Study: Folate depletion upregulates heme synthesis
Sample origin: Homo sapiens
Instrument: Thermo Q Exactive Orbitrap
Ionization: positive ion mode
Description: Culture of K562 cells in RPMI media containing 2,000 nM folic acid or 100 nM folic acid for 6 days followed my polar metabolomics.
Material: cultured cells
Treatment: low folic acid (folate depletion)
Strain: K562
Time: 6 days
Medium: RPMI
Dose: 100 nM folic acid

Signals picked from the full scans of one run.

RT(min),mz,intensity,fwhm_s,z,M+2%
5.31,250.140,2.6e5,17,-,-
5.31,210.040,2.5e5,50,-,-
5.31,213.040,2.4e5,28,-,-
5.31,200.176,2.3e5,13,-,-
5.31,108.068,2.0e5,17,-,-
5.31,163.133,1.7e5,115,-,-
5.31,332.098,1.4e5,35,-,-
5.31,343.076,1.3e5,9,-,-
5.31,430.120,1.2e5,20,-,-
5.31,285.108,1.1e5,35,-,-
5.35,248.077,1.6e6,19,1,-
5.35,226.119,8.6e5,26,1,-
5.35,184.072,7.2e5,30,-,-
5.35,173.084,7.2e5,17,-,-
5.35,250.092,4.6e5,52,-,-
5.35,434.093,3.2e5,30,-,-
5.35,346.075,3.0e5,41,-,-
5.35,200.165,1.8e5,121,-,-
5.35,462.125,1.3e5,9,-,-
5.38,144.066,1.6e6,15,-,-
5.38,330.080,1.2e6,30,-,-
5.38,83.060,1.0e6,13,-,-
5.38,112.052,6.1e5,13,-,-
5.38,233.040,4.3e5,13,-,-
5.38,213.051,4.2e5,26,-,-
5.38,493.167,3.9e5,19,-,-
5.38,188.092,3.8e5,24,-,-
5.38,82.053,3.7e5,15,-,-
5.38,144.102,3.3e5,13,-,-
5.38,268.103,3.1e5,19,-,-
5.38,155.062,2.7e5,15,-,-
5.38,336.093,2.5e5,52,-,-
5.38,304.151,2.3e5,13,-,-
5.38,130.063,2.3e5,13,-,-
5.38,285.089,2.1e5,9,-,-
5.38,420.333,1.5e5,24,-,-
5.38,209.092,1.5e5,13,-,-
5.38,151.048,1.4e5,9,-,-
5.38,203.184,1.1e5,15,-,-
5.42,92.110,1.2e6,15,-,-
5.42,306.082,8.1e5,48,-,-
5.42,166.050,7.0e5,58,-,-
5.42,111.059,5.0e5,15,-,-
5.42,370.234,4.9e5,17,-,-
5.42,288.072,4.5e5,24,-,-
5.42,488.141,3.9e5,19,-,-
5.42,336.177,3.6e5,11,-,-
5.42,220.113,2.6e5,35,-,-
5.42,243.171,2.5e5,17,-,-
5.42,129.071,2.3e5,9,-,-
5.42,383.072,2.2e5,24,-,-
5.42,390.176,2.1e5,13,-,-
5.42,88.039,2.1e5,32,-,-
5.42,232.044,1.8e5,13,-,-
5.42,217.097,1.8e5,19,-,-
5.42,175.072,1.7e5,24,-,-
5.42,214.035,1.6e5,30,-,-
5.42,138.116,1.5e5,13,-,-
5.42,209.154,1.4e5,39,-,-
5.42,346.054,1.4e5,22,-,-
5.42,735.572,1.3e5,9,-,-
5.42,146.081,1.3e5,19,-,-
5.42,421.109,1.2e5,22,-,-
5.42,243.062,1.2e5,41,-,-
5.42,126.055,1.1e5,13,-,-
5.46,154.050,7.5e5,26,-,-
5.46,172.061,5.1e5,50,-,-
5.46,132.108,4.5e5,9,-,-
5.46,101.035,3.1e5,15,-,-
5.46,383.166,3.0e5,19,-,-
5.46,133.099,2.4e5,11,-,-
5.46,227.066,2.2e5,80,-,-
5.46,276.156,2.0e5,11,-,-
5.46,433.332,1.8e5,37,-,-
5.46,296.044,1.8e5,11,-,-
5.46,425.302,1.6e5,11,-,-
5.46,444.150,1.6e5,11,-,-
5.46,111.061,1.5e5,9,-,-
5.46,221.999,1.5e5,24,-,-
5.46,232.129,1.4e5,9,-,-
5.46,291.119,1.4e5,26,-,-
5.46,240.051,1.3e5,22,-,-
5.46,214.180,1.3e5,67,-,-
5.46,236.125,1.2e5,11,-,-
5.46,171.138,1.1e5,9,-,-
5.49,230.114,5.6e5,19,-,-
5.49,417.067,1.4e5,37,-,-
5.49,273.108,1.4e5,28,-,-
5.49,88.076,1.4e5,45,-,-
5.49,415.170,1.3e5,13,-,-
5.49,210.197,1.3e5,50,-,-
5.49,252.098,1.3e5,19,-,-
5.53,259.103,1.2e6,17,-,-
5.53,141.066,7.2e5,19,-,-
5.53,145.061,2.7e5,13,-,-
5.53,99.055,1.6e5,26,-,-
5.53,194.066,1.3e5,9,-,-
5.56,86.060,3.0e5,26,-,-
5.56,154.061,2.7e5,26,-,-
5.56,249.185,2.6e5,180,-,-
5.56,236.023,2.2e5,35,-,-
5.56,288.108,1.8e5,19,-,-
5.56,281.086,1.5e5,13,-,-
5.56,336.110,1.5e5,19,-,-
5.56,257.113,1.4e5,30,-,-
5.56,313.067,1.4e5,22,-,-
5.56,746.606,1.4e5,28,-,-
5.56,783.573,1.2e5,11,-,-
5.56,101.071,1.2e5,19,-,-
5.56,206.103,1.2e5,15,-,-
5.60,114.055,2.9e5,24,-,-
5.60,156.066,1.3e5,19,-,-
5.60,304.139,1.3e5,13,-,-
5.60,98.024,1.2e5,13,-,-
5.64,174.076,1.4e5,22,-,-
5.64,289.053,1.2e5,13,-,-
5.64,279.159,1.1e5,26,-,-
5.67,202.035,1.2e6,32,-,-
5.67,190.071,1.2e6,22,1,-
5.67,288.119,5.1e5,22,-,-
5.67,168.066,4.0e5,17,-,-
5.67,140.034,3.9e5,76,-,-
5.67,315.174,3.5e5,126,-,-
5.67,138.019,2.9e5,37,-,-
5.67,113.023,2.5e5,35,-,-
5.67,189.051,2.3e5,20,-,-
5.67,137.024,1.8e5,17,-,-
5.67,166.014,1.4e5,19,-,-
5.67,117.070,1.4e5,57,-,-
5.67,210.088,1.2e5,35,-,-
5.71,130.050,1.4e6,20,-,-
5.71,217.118,9.4e5,20,1,-
5.71,103.050,6.0e5,13,-,-
5.71,228.196,5.3e5,217,-,-
5.71,258.109,5.0e5,22,-,-
5.71,225.051,4.2e5,28,-,-
5.71,300.120,2.2e5,24,-,-
5.71,296.044,1.6e5,17,-,-
5.71,258.098,1.6e5,63,-,-
5.71,172.116,1.4e5,61,-,-
5.71,197.092,1.3e5,11,-,-
5.71,150.055,1.3e5,11,-,-
5.71,582.131,1.3e5,24,-,-
5.71,138.055,1.3e5,22,-,-
5.71,217.107,1.3e5,11,-,-
5.71,285.108,1.2e5,11,-,-
5.71,408.114,1.2e5,15,-,-
5.71,165.066,1.1e5,9,-,-
5.71,313.056,1.0e5,11,-,-
5.75,224.017,1.4e6,35,1,-
5.75,221.077,6.1e5,17,-,-
5.75,145.050,4.7e5,20,-,-
5.78,205.082,6.0e5,20,-,-
5.78,116.071,5.5e5,22,-,-
5.78,296.124,2.8e5,26,-,-
5.78,203.067,2.1e5,22,-,-
5.78,280.103,2.0e5,22,-,-
5.78,226.083,1.8e5,43,-,-
5.78,239.991,1.7e5,20,-,-
5.78,343.075,1.4e5,17,-,-
5.78,250.140,1.2e5,13,-,-
5.78,187.127,1.1e5,65,-,-
5.82,211.072,9.8e5,28,-,-
5.82,336.177,3.1e5,11,-,-
5.82,390.177,1.8e5,17,-,-
5.82,186.088,1.8e5,20,-,-
5.82,251.000,1.5e5,67,-,-
5.82,276.119,1.4e5,9,-,-
5.82,156.085,1.3e5,17,-,-
5.82,272.124,1.2e5,24,-,-
5.82,87.094,1.1e5,9,-,-
5.82,735.573,1.1e5,33,-,-
5.82,263.077,1.1e5,15,-,-
5.85,92.110,1.2e6,17,-,-
5.85,367.086,5.7e5,13,-,-
5.85,124.039,1.9e5,61,-,-
5.85,240.098,1.3e5,28,-,-
5.85,260.124,1.1e5,33,-,-
5.89,176.092,1.1e6,17,-,-
5.89,245.999,7.2e5,41,-,-
5.89,190.082,5.2e5,28,-,-
5.89,211.012,4.5e5,17,-,-
5.89,219.061,3.7e5,17,-,-
5.89,118.090,2.5e5,15,-,-
5.89,89.107,2.4e5,33,-,-
5.89,118.082,2.3e5,9,-,-
5.89,86.099,2.2e5,15,-,-
5.89,157.109,2.2e5,15,-,-
5.89,425.301,1.9e5,17,-,-
5.89,133.099,1.9e5,13,-,-
5.89,350.108,1.6e5,28,-,-
5.89,134.081,1.5e5,11,-,-
5.89,315.159,1.5e5,9,-,-
5.89,138.116,1.4e5,15,-,-
5.89,353.192,1.4e5,11,-,-
5.89,311.168,1.2e5,15,-,-
5.89,200.067,1.1e5,9,-,-
5.93,130.159,8.0e5,22,-,-
5.93,140.082,3.2e5,22,-,-
5.93,132.097,2.9e5,7,-,-
5.93,119.085,1.8e5,41,-,-
5.93,444.150,1.7e5,20,-,-
5.93,289.140,1.6e5,22,-,-
5.93,137.046,1.6e5,17,-,-
5.93,172.108,1.5e5,28,-,-
5.93,420.320,1.4e5,63,-,-
5.93,195.088,1.1e5,22,-,-
5.93,217.107,1.1e5,39,-,-
5.96,215.067,7.9e5,22,-,-
5.96,118.082,2.8e5,11,-,-
5.96,122.071,2.6e5,15,-,-
5.96,194.093,1.5e5,26,-,-
5.96,286.104,1.4e5,69,-,-
6.00,272.077,8.8e5,33,1,-
6.00,179.107,1.4e5,59,-,-
6.00,179.082,1.2e5,17,-,-
6.00,136.022,1.1e5,22,-,-
6.03,245.113,7.3e5,22,-,-
6.03,281.134,2.6e5,24,-,-
6.03,312.069,2.4e5,26,-,-
6.03,174.080,2.1e5,50,-,-
6.03,261.121,1.4e5,52,-,-
6.03,304.139,1.1e5,31,-,-
6.07,231.061,2.2e5,20,-,-
6.07,299.124,1.3e5,35,-,-
6.07,159.117,1.1e5,46,-,-
6.11,126.019,1.2e6,59,-,-
6.11,278.087,6.2e5,37,1,-
6.11,239.066,4.0e5,74,-,-
6.11,339.264,3.5e5,41,-,-
6.11,131.082,2.6e5,72,-,-
6.11,339.117,2.2e5,20,-,-
6.11,321.129,1.6e5,20,-,-
6.11,119.086,1.4e5,44,-,-
6.11,221.113,1.2e5,31,-,-
6.11,155.054,1.1e5,9,-,-
6.14,213.087,1.4e6,26,-,-
6.14,216.134,8.7e5,22,-,-
6.14,158.081,3.3e5,37,-,-
6.14,195.077,2.2e5,28,-,-
6.14,269.054,2.1e5,22,-,-
6.14,852.180,1.7e5,15,-,-
6.14,118.065,1.5e5,20,-,-
6.14,276.119,1.5e5,17,-,-
6.14,425.129,1.4e5,11,-,-
6.14,311.085,1.4e5,17,-,-
6.14,113.035,1.2e5,15,-,-
6.18,104.053,1.1e6,17,-,-
6.18,246.097,4.2e5,26,-,-
6.18,146.060,3.7e5,20,-,-
6.18,227.079,3.5e5,17,-,-
6.18,322.107,3.2e5,13,-,-
6.18,292.114,3.0e5,15,-,-
6.18,243.053,1.8e5,20,-,-
6.18,183.040,1.7e5,54,-,-
6.18,144.081,1.7e5,17,-,-
6.18,283.140,1.6e5,22,-,-
6.18,249.108,1.5e5,35,-,-
6.18,249.061,1.4e5,15,-,-
6.18,137.071,1.3e5,20,-,-
6.18,216.098,1.3e5,26,-,-
6.18,377.146,1.3e5,9,-,-
6.18,128.071,1.2e5,26,-,-
6.18,151.058,1.2e5,15,-,-
6.18,433.332,1.1e5,37,-,-
6.18,109.101,1.1e5,65,-,-
6.18,136.062,1.0e5,22,-,-
6.18,139.123,1.0e5,24,-,-
6.22,275.124,1.1e6,30,-,-
6.22,199.108,9.0e5,20,-,-
6.22,207.077,7.7e5,17,1,-
6.22,156.072,6.6e5,17,-,-
6.22,203.094,4.9e5,11,-,-
6.22,203.092,3.3e5,15,-,-
6.22,203.113,2.9e5,15,-,-
6.22,204.100,2.8e5,17,-,-
6.22,138.049,2.4e5,20,-,-
6.22,159.092,1.7e5,20,-,-
6.22,203.089,1.4e5,11,-,-
6.22,279.159,1.2e5,31,-,-
6.22,98.024,1.1e5,28,-,-
6.25,229.099,3.9e5,15,-,-
6.25,307.076,3.1e5,13,1,-
6.25,167.082,1.6e5,59,-,-
6.25,300.119,1.2e5,20,-,-
6.25,137.035,1.2e5,26,-,-
6.29,172.072,4.8e5,13,-,-
6.29,274.091,3.1e5,28,-,-
6.29,194.054,2.4e5,15,-,-
6.29,123.041,2.3e5,80,-,-
6.29,158.093,2.0e5,26,-,-
6.29,167.045,1.7e5,43,-,-
6.29,369.080,1.7e5,22,-,-
6.29,276.127,1.6e5,20,-,-
6.29,72.081,1.6e5,65,-,-
6.29,112.112,1.4e5,39,-,-
6.29,313.056,1.4e5,39,-,-
6.29,214.108,1.3e5,26,-,-
6.29,232.118,1.1e5,17,-,-
6.32,124.087,1.5e6,33,1,-
6.32,142.098,1.3e6,20,1,-
6.32,201.051,1.0e6,46,-,-
6.32,168.077,6.5e5,28,-,-
6.32,244.079,5.6e5,50,-,-
6.32,182.191,3.0e5,24,-,-
6.32,250.051,2.1e5,28,-,-
6.32,107.061,1.8e5,22,-,-
6.32,364.124,1.8e5,41,-,-
6.32,420.332,1.2e5,61,-,-
6.32,155.107,1.2e5,65,-,-
6.36,335.106,1.1e6,20,1,5
6.36,222.097,5.7e5,37,-,-
6.36,358.114,3.1e5,33,-,-
6.36,138.076,3.0e5,41,-,-
6.36,156.077,2.9e5,41,-,-
6.36,147.169,1.8e5,39,-,-
6.36,206.054,1.4e5,15,-,-
6.36,270.218,1.4e5,26,-,-
6.36,146.981,1.3e5,72,-,-
6.36,687.216,1.1e5,11,-,-
6.36,215.223,1.0e5,35,-,-
6.40,90.055,3.8e5,32,-,-
6.40,144.982,2.7e5,208,-,-
6.40,128.954,1.9e5,22,-,-
6.40,331.002,1.7e5,63,-,-
6.40,97.991,1.1e5,28,-,-
6.43,188.176,7.7e5,126,1,-
6.43,198.088,4.2e5,26,-,-
6.43,199.119,3.8e5,15,-,-
6.43,138.055,3.4e5,17,-,-
6.43,165.051,3.0e5,22,-,-
6.43,601.335,2.0e5,15,1,-
6.43,130.061,1.9e5,9,-,-
6.43,72.045,1.7e5,41,-,-
6.43,155.057,1.4e5,11,-,-
6.43,195.088,1.2e5,11,-,-
6.43,181.029,1.2e5,17,-,-
6.43,112.051,1.0e5,11,-,-
6.47,140.002,2.1e5,24,-,-
6.47,178.123,1.2e5,15,-,-
6.51,123.055,1.3e6,13,-,-
6.51,255.109,3.3e5,11,-,-
6.51,124.025,2.4e5,22,-,-
6.51,236.077,2.4e5,17,-,-
6.51,282.120,2.4e5,17,-,-
6.51,214.119,2.3e5,43,-,-
6.51,262.092,2.2e5,65,-,-
6.51,331.150,1.6e5,11,-,-
6.54,172.024,1.6e6,11,-,-
6.54,293.074,1.3e6,11,-,-
6.54,188.056,1.2e6,13,-,-
6.54,370.077,1.2e6,9,-,-
6.54,303.082,1.0e6,11,-,-
6.54,215.066,8.8e5,13,-,-
6.54,403.098,8.7e5,11,-,-
6.54,284.088,6.7e5,11,-,-
6.54,268.103,6.6e5,11,-,-
6.54,191.066,6.6e5,9,-,-
6.54,84.045,6.1e5,13,-,-
6.54,329.098,6.0e5,13,-,-
6.54,310.113,5.7e5,13,-,-
6.54,233.077,5.6e5,11,-,-
6.54,301.103,5.3e5,11,-,-
6.54,243.098,4.9e5,24,-,-
6.54,233.059,4.8e5,11,-,-
6.54,286.104,4.4e5,17,-,-
6.54,256.082,3.8e5,11,-,-
6.54,115.123,3.4e5,80,-,-
6.54,446.134,3.3e5,9,-,-
6.54,270.109,2.8e5,17,-,-
6.54,168.029,2.8e5,24,-,-
6.54,431.130,2.7e5,11,-,-
6.54,236.149,2.7e5,17,-,-
6.54,238.082,2.2e5,20,-,-
6.54,292.103,2.1e5,22,-,-
6.54,343.114,2.1e5,11,-,-
6.54,230.102,1.6e5,9,-,-
6.54,246.109,1.5e5,9,-,-
6.58,153.030,1.6e6,9,-,-
6.58,170.093,1.3e6,9,-,-
6.58,418.098,1.3e6,9,-,-
6.58,460.145,1.2e6,9,-,-
6.58,228.050,1.0e6,11,-,-
6.58,113.035,9.2e5,9,-,-
6.58,229.082,8.7e5,13,-,-
6.58,376.088,8.7e5,11,-,-
6.58,200.056,7.6e5,13,-,-
6.58,234.061,7.0e5,9,-,-
6.58,226.071,6.5e5,30,-,-
6.58,211.072,6.4e5,13,-,-
6.58,257.077,6.4e5,13,-,-
6.58,259.092,6.1e5,19,-,-
6.58,199.072,6.0e5,13,-,-
6.58,154.050,5.5e5,13,-,-
6.58,386.072,5.5e5,13,-,-
6.58,297.024,5.4e5,9,-,-
6.58,216.050,5.3e5,13,-,-
6.58,269.077,4.5e5,13,-,-
6.58,373.014,4.3e5,11,-,-
6.58,162.113,4.1e5,15,-,-
